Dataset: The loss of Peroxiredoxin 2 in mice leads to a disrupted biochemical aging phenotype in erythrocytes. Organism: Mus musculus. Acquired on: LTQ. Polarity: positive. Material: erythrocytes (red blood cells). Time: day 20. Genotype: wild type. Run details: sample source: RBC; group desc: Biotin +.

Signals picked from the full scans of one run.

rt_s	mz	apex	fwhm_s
156	302.9	2.3e4	2
156	421.1	2.2e4	2
156	444.9	1.9e4	1
156	557.6	1.9e4	2
156	558.5	1.8e4	2
156	269.1	1.8e4	3
156	365.7	1.3e4	2
157	167.0	7.5e4	24
157	354.5	3.8e4	3
157	374.0	3.7e4	2
157	438.6	1.9e4	3
157	434.3	1.6e4	3
157	447.0	1.5e4	3
157	408.7	1.4e4	4
157	578.9	1.4e4	3
157	363.2	1.3e4	2
157	581.0	1.3e4	2
157	307.1	1.2e4	14
157	557.7	1.2e4	3
157	333.1	1.2e4	3
157	351.8	7.4e4	2
157	422.1	3.9e4	4
157	588.8	2.3e4	2
157	595.1	2.0e4	4
157	593.2	1.7e4	3
157	602.9	1.6e4	3
157	305.1	1.5e4	2
157	287.0	1.5e4	11
157	454.8	1.2e4	2
157	599.9	1.2e4	3
157	429.0	1.1e4	4
157	384.3	8.1e4	3
157	390.2	7.4e4	2
157	244.9	6.6e4	4
157	623.0	5.9e4	2
157	574.7	5.7e4	2
157	591.0	5.6e4	2
157	640.7	4.9e4	2
157	573.8	4.4e4	2
157	244.0	4.1e4	2
157	406.9	3.3e4	3
157	595.7	3.0e4	3
157	572.8	2.9e4	2
157	433.1	2.9e4	2
157	621.3	2.3e4	2
157	568.5	2.2e4	4
157	596.7	2.2e4	2
157	617.8	1.4e4	2
157	366.7	1.4e4	4
157	441.8	1.4e4	2
157	420.2	1.4e4	3
157	412.7	1.2e4	3
157	451.6	1.2e4	3
158	606.0	8.6e4	2
158	383.6	7.9e4	2
158	569.2	4.9e4	2
158	223.0	4.4e4	31
158	622.3	3.4e4	3
158	608.9	3.1e4	2
158	431.1	2.6e4	3
158	319.0	2.6e4	2
158	610.0	2.3e4	2
158	605.2	2.3e4	2
158	416.5	1.8e4	2
158	618.8	1.8e4	2
158	616.0	1.5e4	1
158	382.1	1.4e4	3
158	381.1	1.4e4	3
158	389.7	5.7e4	3
158	315.9	5.3e4	2
158	383.1	3.1e4	3
158	453.6	3.0e4	1
158	452.5	2.2e4	2
158	423.1	2.0e4	2
158	285.2	1.4e4	10
159	302.0	3.0e4	4
159	183.2	2.9e4	8
159	460.2	1.8e4	3
159	806.0	1.1e4	4
159	140.2	2.6e4	2
159	804.9	1.3e4	6
160	411.5	4.4e4	6
160	192.1	2.7e4	5
160	233.3	2.4e4	5
160	176.0	2.1e4	5
160	268.1	5.5e4	2
160	273.1	1.4e4	10
161	329.9	2.8e4	6
161	344.1	7.4e4	2
161	191.1	3.7e4	5
161	403.2	2.8e4	2
161	162.1	2.4e4	6
161	404.2	2.3e4	2
161	177.0	2.2e4	6
161	357.2	2.3e4	2
161	363.3	1.9e4	3
161	257.2	1.5e4	5
162	358.2	9.0e4	2
162	410.5	2.9e4	16
162	258.1	2.3e4	2
162	121.1	5.2e4	5
162	153.2	3.0e4	7
162	426.0	1.4e4	5
162	278.2	1.3e4	4
163	129.1	5.7e4	5
163	190.1	2.9e4	6
163	178.1	2.7e4	6
163	155.1	2.5e4	6
163	128.2	2.4e4	2
163	113.2	2.1e4	2
163	118.2	2.0e4	6
163	144.2	1.9e4	3
163	126.2	1.7e4	4
163	215.1	1.7e4	7
163	120.1	1.5e4	2
163	239.1	1.5e4	5
163	236.1	1.2e4	2
163	238.1	1.2e4	1
163	125.2	1.2e4	5
163	209.1	3.8e4	2
163	209.9	3.6e4	6
163	194.1	3.1e4	2
163	105.1	2.0e4	7
163	412.1	1.8e4	2
163	219.1	1.5e4	6
163	654.0	1.4e4	2
163	337.0	1.2e4	5
164	259.2	3.8e4	3
164	383.9	2.8e4	3
164	156.1	2.3e4	4
164	341.9	2.9e4	2
164	498.0	2.0e4	2
164	230.1	2.0e4	7
164	653.0	2.0e4	2
164	404.0	1.8e4	3
164	511.9	1.7e4	2
164	482.8	1.7e4	3
164	277.0	1.5e4	3
164	499.9	1.5e4	2
164	388.1	1.4e4	3
165	222.1	5.6e4	3
165	478.0	3.4e4	3
165	365.0	3.0e4	3
165	385.8	2.5e4	2
165	650.8	2.2e4	2
165	366.8	1.5e4	2
165	853.8	1.4e4	2
165	298.4	1.4e4	2
165	656.0	1.3e4	4
165	664.8	1.3e4	2
165	484.0	1.3e4	2
165	259.9	4.6e4	3
165	369.0	3.2e4	3
165	409.1	2.1e4	6
165	305.5	2.0e4	3
165	369.9	2.0e4	2
165	333.8	1.8e4	3
165	349.8	1.5e4	2
165	348.0	1.3e4	3
165	351.0	1.2e4	3
166	330.9	3.8e4	3
166	300.0	2.2e4	4
166	343.9	1.8e4	3
166	366.1	1.7e4	2
166	387.1	1.7e4	4
166	312.0	1.6e4	3
166	308.1	1.6e4	4
166	345.0	1.3e4	3
166	233.1	2.0e4	6
166	487.1	1.6e4	1
166	383.4	1.5e4	5
166	336.3	1.3e4	4
166	299.1	1.8e4	2
166	125.1	1.7e4	25
166	329.1	1.3e4	10
166	425.6	1.2e4	2
166	408.2	1.1e4	5
167	328.1	2.6e4	2
167	272.1	2.4e4	2
167	323.3	1.8e4	10
167	310.1	1.2e4	2
167	430.2	6.4e4	2
167	122.2	1.4e4	12
168	411.7	5.6e4	3
168	236.1	1.4e4	11
168	458.7	1.2e4	1
168	410.7	4.4e4	5
168	231.1	1.9e4	11
168	252.0	1.6e4	3
168	453.9	1.4e4	7
169	329.6	2.8e4	10
169	270.1	2.1e4	2
169	257.2	1.2e4	5
169	340.2	4.9e4	2
169	243.1	1.3e4	11
169	318.1	1.3e4	3
170	339.2	2.3e4	2
170	336.7	1.8e4	4
170	500.1	1.4e4	3
170	393.2	1.7e4	3
